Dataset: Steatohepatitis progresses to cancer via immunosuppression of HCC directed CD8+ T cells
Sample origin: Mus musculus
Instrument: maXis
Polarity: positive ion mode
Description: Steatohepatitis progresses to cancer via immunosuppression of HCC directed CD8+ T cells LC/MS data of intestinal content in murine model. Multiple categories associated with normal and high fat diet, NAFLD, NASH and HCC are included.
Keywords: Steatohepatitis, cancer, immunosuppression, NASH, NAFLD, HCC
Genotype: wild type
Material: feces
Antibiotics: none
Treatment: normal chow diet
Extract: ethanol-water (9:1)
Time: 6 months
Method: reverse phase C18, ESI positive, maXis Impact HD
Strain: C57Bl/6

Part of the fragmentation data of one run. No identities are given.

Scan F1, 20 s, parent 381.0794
m/z (Th);rel. int.
114.0641;7
130.0515;7
145.0500;9
148.0630;7
154.0878;4
200.0917;4
201.0358;5
202.0795;4
203.0524;100
204.0583;8
204.0845;10
233.0648;12
242.1129;6
258.0914;4
320.1295;5
362.1493;7
379.0658;7
379.1580;10
379.1880;8
381.0798;95

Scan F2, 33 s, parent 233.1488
m/z (Th);rel. int.
86.0979;100
87.1011;13
132.1029;41
142.0518;32
150.9709;14
152.0722;23
156.9823;25
173.0544;30
173.0907;20
174.9650;30
178.0512;14
181.0390;14
186.9656;27
189.0993;20
190.9636;34
191.0283;14
192.9700;20
193.0016;17
198.0725;20
204.9801;17
211.0257;25
214.0697;20
214.9596;34
215.1019;30
215.1380;45
216.0721;17
216.0958;21
233.1460;89

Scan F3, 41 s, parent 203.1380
m/z (Th);rel. int.
86.0966;75
98.9777;10
121.0271;8
129.1115;8
136.0646;11
144.0579;11
144.1016;8
148.9919;8
150.9645;13
155.9715;20
156.1012;12
157.0588;10
157.9719;8
158.1149;15
158.9759;9
173.9828;31
175.0456;10
175.9878;8
176.0897;8
177.0205;8
182.0269;8
184.0017;8
184.0899;11
185.0490;11
186.0746;15
194.0699;8
195.0166;16
203.1371;100

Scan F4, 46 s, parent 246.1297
m/z (Th);rel. int.
113.0377;16
114.0545;12
127.0859;20
129.0691;12
130.0497;20
130.0863;37
157.0301;13
159.9471;12
169.0923;16
173.0910;22
176.0290;14
182.0983;14
184.1382;16
191.9738;12
200.0700;15
200.0997;13
205.0576;13
220.9781;14
223.0168;13
225.1174;14
226.1315;17
227.0985;17
227.1394;18
228.0535;16
229.1169;26
230.1431;19
237.1170;27
246.1261;100

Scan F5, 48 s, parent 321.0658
m/z (Th);rel. int.
85.0270;12
115.0402;14
117.0570;16
123.0202;17
125.0163;12
133.0518;12
139.0342;14
140.0253;11
141.0302;11
155.0080;16
160.9865;11
162.0423;15
166.0560;12
170.0341;15
188.0779;15
189.9913;11
201.1284;34
204.1291;11
227.0471;19
247.0847;11
255.0402;16
279.0096;29
280.0996;16
287.1154;11
289.1718;14
295.0575;16
313.1342;12
321.0622;100

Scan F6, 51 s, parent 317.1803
m/z (Th);rel. int.
116.0696;94
130.0861;66
132.0409;43
133.0582;100
137.0449;55
140.0404;64
149.0594;40
156.0750;52
158.1224;48
169.0982;66
171.1125;70
185.1279;70
186.9654;48
203.0548;42
203.1131;75
212.0915;40
217.0537;42
219.0945;69
227.0944;69
244.0809;49
253.1154;40
279.0102;78
280.0795;55
289.9580;45
300.1689;55
312.8586;45
315.1084;52
315.1635;42

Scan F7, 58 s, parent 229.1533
m/z (Th);rel. int.
84.0736;4
98.9770;4
111.0446;6
117.0352;5
129.0998;6
140.0831;6
143.9872;5
157.9860;6
158.9717;5
163.9647;7
171.0569;6
172.9477;6
175.1216;5
182.0832;5
189.0104;9
190.9886;7
195.1123;5
201.0033;5
203.0256;5
206.9990;5
207.0171;9
210.0469;7
211.1256;5
216.1359;6
218.0363;5
220.1094;5
222.9928;6
229.1531;100

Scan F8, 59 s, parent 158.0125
m/z (Th);rel. int.
86.1002;10
97.9676;29
98.9755;100
100.0758;10
111.9748;20
112.0735;9
112.1176;10
116.9294;9
116.9872;29
117.0484;4
117.8772;10
125.0026;12
128.0474;8
131.9919;9
132.9589;9
133.9604;9
134.9958;14
141.9580;13
145.0495;12
153.0041;33

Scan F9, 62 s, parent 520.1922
m/z (Th);rel. int.
136.0603;18
137.0456;100
152.0540;6
153.0599;4
213.1241;5
227.0965;4
252.1063;24
253.0947;17
260.9417;4
268.1042;34
269.0921;5
284.1141;5
357.1797;5
357.6773;4
362.1254;5
387.0434;4
397.1609;5
414.0683;4
517.2060;5
518.1904;5

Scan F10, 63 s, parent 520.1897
m/z (Th);rel. int.
87.0259;5
90.9134;5
130.0887;4
136.0609;40
137.0447;100
138.0461;7
141.0961;4
152.0558;7
154.0916;4
186.0810;6
241.0699;5
252.1091;25
253.1120;7
254.0977;5
268.0764;6
268.1039;10
269.0899;11
305.7402;4
306.0822;4
312.9609;5
317.1035;5
372.1820;6
387.0542;5
387.6513;6
447.1733;4
503.1001;4
509.0933;5
518.2819;5

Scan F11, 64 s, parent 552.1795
m/z (Th);rel. int.
135.0282;6
137.0464;23
152.0567;100
153.0418;5
153.0615;7
284.0988;45
285.1051;5

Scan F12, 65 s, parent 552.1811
m/z (Th);rel. int.
137.0455;21
152.0565;100
153.0609;6
284.0995;45
285.1020;6

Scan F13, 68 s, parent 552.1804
m/z (Th);rel. int.
135.0296;6
137.0444;19
152.0566;100
153.0591;8
284.0986;43
285.0997;5

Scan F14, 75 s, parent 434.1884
m/z (Th);rel. int.
98.8646;1
112.0413;2
120.0825;3
127.0367;1
137.0450;10
159.0637;2
169.0986;11
183.1480;1
198.1599;2
201.0715;5
202.0722;4
203.0559;2
235.0448;2
264.1293;1
272.1494;2
293.0995;2
323.1561;4
333.1499;2
355.1971;2
383.1360;3
389.1715;3
392.1856;5
393.1793;2
416.1740;2
417.1489;2
417.1828;3
432.1636;2
434.1894;100

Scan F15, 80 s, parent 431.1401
m/z (Th);rel. int.
119.0355;4
127.0859;10
136.0608;13
137.0455;100
138.0475;4
169.0972;15
182.0961;4
201.0688;30
240.1696;5
272.1436;6
306.1295;5
323.1565;9
341.2228;4
392.1776;6

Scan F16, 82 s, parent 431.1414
m/z (Th);rel. int.
127.0877;4
136.0620;4
137.0458;100
159.0564;4
169.0974;12
201.0711;8
289.1681;4
392.1736;5
416.1800;4

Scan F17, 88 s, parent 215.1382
m/z (Th);rel. int.
92.9835;7
107.0481;6
109.0267;6
111.9850;7
113.0272;7
116.0709;68
125.0620;9
126.0928;6
128.0788;9
132.9302;6
132.9579;45
146.0329;9
150.9692;35
155.9739;35
163.0419;7
170.0888;12
171.9890;10
173.9868;49
174.9692;21
185.1024;8
186.1637;8
191.9718;12
192.9760;7
196.1070;8
198.1101;17
209.9819;42
213.1144;8
215.1371;100

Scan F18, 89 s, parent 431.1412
m/z (Th);rel. int.
127.0879;9
136.0594;7
137.0457;100
138.0487;6
169.0957;13
201.0663;9
306.1290;4
323.1560;8
392.1773;5
416.1812;5
429.1591;4

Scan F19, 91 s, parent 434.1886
m/z (Th);rel. int.
127.0847;3
137.0454;16
138.0508;7
159.0582;2
169.0970;10
170.1020;2
183.1104;1
198.1589;2
201.0702;7
218.0946;2
240.1883;1
246.1250;1
257.1962;2
272.1440;2
289.1721;1
304.1184;1
306.1286;1
308.2171;1
323.1573;5
348.1686;1
374.1683;1
389.1719;1
392.1765;4
393.1833;1
416.1757;4
417.1635;2
431.7163;1
434.1885;100

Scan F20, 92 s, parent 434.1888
m/z (Th);rel. int.
127.0885;1
137.0457;15
138.0493;5
159.0618;1
169.0973;6
170.1002;1
182.1283;1
201.0683;6
202.0703;1
240.1738;1
257.1938;1
272.1452;1
304.1179;1
306.1310;1
323.1559;3
374.1726;1
375.1644;1
392.1753;2
416.1809;3
417.1688;2
418.1602;1
432.1376;1
432.1730;1
432.1959;1
434.1888;100

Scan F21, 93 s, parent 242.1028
m/z (Th);rel. int.
77.0534;17
84.0452;13
86.0974;14
98.9756;14
101.0589;24
114.0635;20
116.0718;14
118.9405;13
128.1057;14
130.0491;13
130.0873;14
153.0951;16
155.9774;19
173.9834;42
174.1573;14
174.9940;14
178.0852;22
179.0845;17
180.9753;13
197.1366;17
200.9743;20
209.1159;13
214.0387;19
216.9803;13
219.1402;14
224.0947;38
232.1379;14
242.1058;100

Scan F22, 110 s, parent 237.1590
m/z (Th);rel. int.
84.0815;42
86.0978;15
110.0723;18
114.0665;14
120.0821;13
133.0347;21
142.0886;14
143.0888;16
155.1171;17
157.0977;14
161.0375;11
162.0640;19
162.0923;15
176.0971;16
183.1121;13
190.0586;12
190.0911;43
192.0962;14
204.1409;12
208.1212;19
211.1439;21
218.0621;12
218.0777;13
219.1138;41
220.1302;26
225.0393;14
230.1346;13
237.1623;100

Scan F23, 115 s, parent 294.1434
m/z (Th);rel. int.
84.0440;49
84.0815;50
85.0824;24
86.0976;70
102.0527;26
115.0892;29
120.0810;69
129.1059;54
130.0871;41
162.0578;27
163.0263;24
166.0854;30
181.1069;26
189.0313;33
195.0934;24
213.1285;27
232.0996;26
249.1016;28
250.1274;34
259.1154;28
265.1445;25
271.1337;37
276.1293;59
277.0850;28
277.1143;45
278.1267;24
292.1136;25
294.1421;100

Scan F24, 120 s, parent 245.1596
m/z (Th);rel. int.
84.0828;10
86.0969;9
110.0702;6
114.0666;73
115.0708;4
116.9814;3
129.1035;5
132.0954;5
133.0329;4
145.1273;4
154.0485;3
160.0840;3
164.0516;4
171.0815;5
182.0618;8
193.0415;3
197.0916;5
198.0962;4
202.0878;4
203.1383;5
207.1147;4
210.0602;4
227.0994;5
228.0701;19
235.0218;3
238.1230;3
240.1317;4
245.1577;100

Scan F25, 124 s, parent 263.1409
m/z (Th);rel. int.
86.0977;88
87.0987;5
104.0542;12
115.0552;5
127.0793;5
129.1040;6
135.0924;4
137.0468;4
147.0651;4
148.0766;5
150.0581;23
152.0668;6
159.0893;5
166.0858;5
169.1340;8
173.0922;4
175.1165;7
189.0711;8
205.1456;5
215.1369;5
222.0842;5
226.1193;5
244.1076;7
244.1347;4
246.0762;10
246.1205;7
248.0932;5
263.1391;100

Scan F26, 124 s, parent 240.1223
m/z (Th);rel. int.
110.0570;5
114.0387;7
120.0775;5
122.0574;6
129.1034;13
140.0727;12
147.0560;5
147.0908;5
147.1114;7
177.0901;5
177.9557;6
178.0686;5
186.1145;5
191.1363;5
193.0698;6
195.0180;7
195.0609;8
201.1498;6
216.1141;7
217.0951;6
218.0404;7
223.1075;7
223.1456;8
224.0900;5
227.0499;6
227.1727;6
230.0718;5
240.1204;100

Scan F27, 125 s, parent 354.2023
m/z (Th);rel. int.
84.0819;13
116.0699;26
120.0810;24
128.0681;8
130.0880;10
130.1005;11
136.0740;11
154.0861;8
156.0767;10
159.0767;15
166.0868;25
171.1082;8
180.1072;11
187.0695;9
187.1080;10
197.1270;15
208.0921;8
213.1237;12
223.1062;12
308.1932;9
310.1645;11
317.0772;10
334.1750;12
339.1993;10
344.1757;17
352.1429;14
352.1853;26
354.2016;100

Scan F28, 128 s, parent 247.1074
m/z (Th);rel. int.
104.0511;16
115.0720;12
120.0834;16
129.1006;14
130.0633;17
132.0700;14
148.1176;15
156.0813;100
174.0955;32
184.0742;19
185.1042;16
188.0751;29
191.1232;14
195.1140;11
202.0830;11
202.1356;15
203.0808;12
206.1523;15
207.0668;11
224.1434;11
226.0982;17
228.1370;11
230.0517;17
230.0788;25
230.1379;18
238.1383;10
239.1413;11
247.1098;88

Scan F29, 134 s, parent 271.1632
m/z (Th);rel. int.
81.0380;9
86.0960;18
88.0889;9
116.0680;16
126.0945;22
133.0584;10
139.0080;10
143.1170;9
146.0605;9
152.0697;9
166.0388;9
166.0730;10
177.0714;9
179.0715;13
209.1057;11
230.0931;10
231.1206;9
233.7330;10
240.1205;11
243.1149;12
248.0782;9
251.1506;11
252.0778;23
253.0733;9
253.0903;11
256.1614;11
257.1063;11
271.1646;100

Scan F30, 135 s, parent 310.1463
m/z (Th);rel. int.
84.0820;6
86.0979;12
116.0686;6
120.0797;11
130.0882;7
132.1025;3
136.0732;4
138.9526;3
146.0265;28
148.0750;5
150.0535;4
175.1162;4
194.0852;3
197.1290;3
211.1053;6
233.0481;3
246.1341;3
247.1462;3
249.1605;4
263.2397;3
265.1403;4
265.1739;3
284.9988;3
288.1733;4
292.1654;5
293.1493;5
308.1670;5
310.1452;100
